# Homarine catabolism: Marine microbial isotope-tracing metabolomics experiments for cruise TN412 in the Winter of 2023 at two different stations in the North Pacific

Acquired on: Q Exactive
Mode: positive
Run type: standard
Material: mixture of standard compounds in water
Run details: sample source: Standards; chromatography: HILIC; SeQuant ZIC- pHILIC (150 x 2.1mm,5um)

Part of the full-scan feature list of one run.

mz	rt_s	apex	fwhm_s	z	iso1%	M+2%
284.022	823	4.0e4	13	-	-	-
92.071	823	3.5e4	43	-	-	-
134.027	824	1.1e5	11	-	-	-
513.039	824	6.2e4	9	-	-	-
278.995	824	4.4e4	17	-	-	-
324.031	824	3.6e4	13	-	-	-
226.180	824	3.5e4	76	-	-	-
310.000	824	3.3e4	17	-	-	-
535.021	824	2.8e4	10	-	-	-
213.093	824	2.6e4	41	-	-	-
254.012	824	2.6e4	15	-	-	-
146.118	825	1.1e5	7	-	-	-
73.077	825	4.6e4	6	-	-	-
491.057	825	2.9e4	8	-	-	-
225.016	825	2.8e4	15	-	-	-
176.962	826	5.1e4	17	-	-	-
360.997	826	4.7e4	13	-	-	-
483.105	826	4.4e4	7	-	-	-
180.087	826	4.4e4	13	-	-	-
340.010	826	4.0e4	11	-	-	-
494.107	826	3.6e4	11	-	-	-
505.087	826	3.3e4	9	-	-	-
302.048	826	2.8e4	17	-	-	-
382.978	826	2.8e4	15	-	-	-
320.021	826	2.7e4	22	-	-	-
381.037	826	2.6e4	12	-	-	-
320.975	826	2.4e4	16	-	-	-
140.011	827	8.4e4	9	-	-	-
543.049	827	4.8e4	9	-	-	-
549.027	827	3.6e4	18	-	-	-
521.067	827	2.6e4	7	-	-	-
322.998	827	2.5e4	16	-	-	-
116.011	827	8.3e4	12	-	-	-
77.039	827	3.5e4	7	-	-	-
298.993	827	2.9e4	10	-	-	-
305.001	828	1.8e5	15	-	-	-
536.166	828	2.4e4	46	-	-	-
326.983	829	4.0e4	17	-	-	-
183.102	831	2.6e4	24	-	-	-
96.081	834	5.4e4	50	-	-	-
235.081	834	2.6e4	47	-	-	-
112.051	835	3.3e4	16	-	-	-
267.015	835	3.2e4	15	-	-	-
77.039	835	3.1e4	7	-	-	-
324.006	836	5.5e4	11	-	-	-
533.022	837	2.8e4	11	-	-	-
244.940	837	2.5e4	11	-	-	-
87.092	838	7.0e4	4	-	-	-
304.970	838	4.3e4	10	-	-	-
555.004	838	2.8e4	9	-	-	-
230.994	838	2.7e4	9	-	-	-
304.961	838	2.6e4	14	-	-	-
190.936	838	2.5e4	10	-	-	-
310.978	839	5.7e4	10	-	-	-
308.028	839	3.5e4	15	-	-	-
273.960	840	2.8e4	39	-	-	-
200.968	840	3.6e4	24	-	-	-
203.956	841	2.7e4	41	-	-	-
370.982	841	2.4e4	20	-	-	-
62.982	842	1.7e5	42	-	-	-
152.057	842	1.4e5	4	-	-	-
111.092	842	1.1e5	5	-	-	-
112.051	842	9.7e4	3	-	-	-
69.045	842	9.6e4	5	-	-	-
97.077	842	9.5e4	4	-	-	-
101.071	842	9.3e4	4	-	-	-
117.066	842	7.6e4	4	-	-	-
76.076	842	7.2e4	4	-	-	-
85.077	842	6.3e4	4	-	-	-
103.087	842	5.9e4	5	-	-	-
60.058	842	5.7e4	13	-	-	-
87.056	842	5.7e4	4	-	-	-
141.113	842	5.6e4	6	-	-	-
60.056	842	5.5e4	5	-	-	-
382.130	842	5.0e4	4	-	-	-
168.946	842	4.6e4	6	-	-	-
168.069	842	4.5e4	8	-	-	-
126.066	842	4.4e4	6	-	-	-
85.051	842	4.2e4	9	-	-	-
89.035	842	3.8e4	17	-	-	-
98.060	842	3.8e4	6	-	-	-
112.087	842	3.7e4	9	-	-	-
96.056	842	3.6e4	16	-	-	-
124.043	842	3.4e4	11	-	-	-
91.051	842	3.3e4	12	-	-	-
109.076	842	3.3e4	16	-	-	-
105.070	842	3.1e4	9	-	-	-
72.045	842	3.1e4	13	-	-	-
100.087	842	3.0e4	10	-	-	-
234.918	842	3.0e4	28	-	-	-
212.033	842	3.0e4	20	-	-	-
84.056	842	2.8e4	29	-	-	-
127.087	842	2.6e4	10	-	-	-
102.067	842	2.4e4	17	-	-	-
148.097	842	2.4e4	13	-	-	-
106.066	842	2.3e4	20	-	-	-
112.062	843	1.0e5	12	-	-	-
70.066	843	8.8e4	15	-	-	-
272.970	844	1.6e5	118	-	-	-
96.958	845	8.6e4	41	-	-	-
144.928	845	6.2e4	20	-	-	-
122.007	845	5.9e4	44	-	-	-
374.904	845	3.5e4	27	-	-	-
186.944	846	5.7e4	30	-	-	-
375.938	846	3.8e4	39	-	-	-
208.935	846	3.7e4	33	-	-	-
230.916	846	2.6e4	30	-	-	-
291.069	846	2.5e4	45	-	-	-
216.095	847	6.6e4	46	-	-	-
351.937	847	3.4e4	8	-	-	-
280.984	847	2.7e4	36	-	-	-
212.074	848	1.1e5	38	1	17	-
105.104	848	3.2e4	17	-	-	-
130.933	848	2.7e4	22	-	-	-
77.039	849	4.5e4	11	-	-	-
368.098	849	3.6e4	19	-	-	-
633.009	850	9.1e4	15	-	-	-
532.439	850	3.9e4	43	-	-	-
60.058	851	3.8e4	6	-	-	-
619.008	851	2.5e4	9	-	-	-
75.100	852	1.1e5	783	-	-	-
591.049	852	2.8e4	13	-	-	-
608.018	852	2.7e4	8	-	-	-
668.019	853	3.7e4	11	-	-	-
209.013	853	2.5e4	69	-	-	-
646.035	853	2.3e4	13	-	-	-
80.050	853	1.4e5	15	-	-	-
234.134	853	2.5e4	109	-	-	-
95.050	854	1.7e5	90	-	-	-
567.062	854	8.2e4	10	-	-	-
200.983	854	2.7e4	11	-	-	-
94.066	855	9.7e4	32	-	-	-
605.010	855	9.6e4	13	-	-	-
87.092	855	5.9e4	5	-	-	-
626.992	855	5.7e4	13	-	-	-
426.992	855	5.5e4	12	-	-	-
591.021	855	4.2e4	10	-	-	-
423.039	855	2.8e4	14	-	-	-
448.052	856	2.4e4	13	-	-	-
215.164	856	2.4e4	20	-	-	-
648.975	857	3.5e4	15	-	-	-
126.066	857	2.5e4	7	-	-	-
60.058	858	4.4e4	4	-	-	-
274.944	858	3.0e4	31	-	-	-
77.039	860	4.8e4	20	-	-	-
256.984	860	3.4e4	26	-	-	-
202.922	861	7.2e4	14	-	-	-
297.960	861	6.9e4	32	-	-	-
120.972	861	4.5e4	30	-	-	-
296.926	862	4.4e4	15	-	-	-
157.029	862	2.4e4	11	-	-	-
166.065	862	2.4e4	12	-	-	-
427.061	863	2.8e4	12	-	-	-
465.021	863	2.6e4	8	-	-	-
418.893	863	2.4e4	30	-	-	-
136.950	864	3.2e4	37	-	-	-
464.025	864	2.8e4	8	-	-	-
402.022	864	2.4e4	9	-	-	-
408.029	865	1.6e5	12	1	13	-
162.929	865	9.6e4	41	-	-	-
727.122	865	4.2e4	7	-	-	-
442.043	866	4.2e4	8	-	-	-
218.949	866	2.9e4	41	-	-	-
749.103	866	2.4e4	7	-	-	-
119.069	867	1.7e5	392	-	-	-
152.057	867	1.7e5	18	-	-	-
369.135	867	7.2e4	23	-	-	-
443.039	867	5.9e4	11	-	-	-
355.119	867	4.8e4	32	-	-	-
430.011	867	4.3e4	10	-	-	-
105.070	867	2.6e4	28	-	-	-
112.051	867	3.4e4	7	-	-	-
509.006	868	3.3e4	23	-	-	-
94.046	868	2.7e4	10	-	-	-
624.095	869	5.2e4	8	-	-	-
60.058	869	4.3e4	14	-	-	-
646.077	869	4.1e4	8	-	-	-
273.163	870	8.1e4	25	-	-	-
570.999	870	6.3e4	19	-	-	-
529.987	870	4.9e4	22	-	-	-
112.175	870	2.6e4	8	-	-	-
93.070	871	8.3e4	157	-	-	-
353.280	871	4.6e4	22	-	-	-
82.066	872	7.9e4	25	-	-	-
283.050	872	4.8e4	28	-	-	-
298.213	872	4.3e4	25	-	-	-
311.065	872	4.2e4	31	-	-	-
397.415	872	2.9e4	28	-	-	-
207.005	873	1.2e5	13	-	-	-
543.049	873	5.6e4	6	-	-	-
324.077	873	5.0e4	22	-	-	-
102.128	873	4.6e4	26	-	-	-
340.011	873	4.4e4	11	-	-	-
521.067	873	4.2e4	9	-	-	-
529.971	873	4.2e4	21	-	-	-
109.029	873	3.8e4	11	-	-	-
360.997	873	3.7e4	6	-	-	-
112.051	873	3.2e4	15	-	-	-
551.954	873	3.1e4	14	-	-	-
326.983	873	3.0e4	10	-	-	-
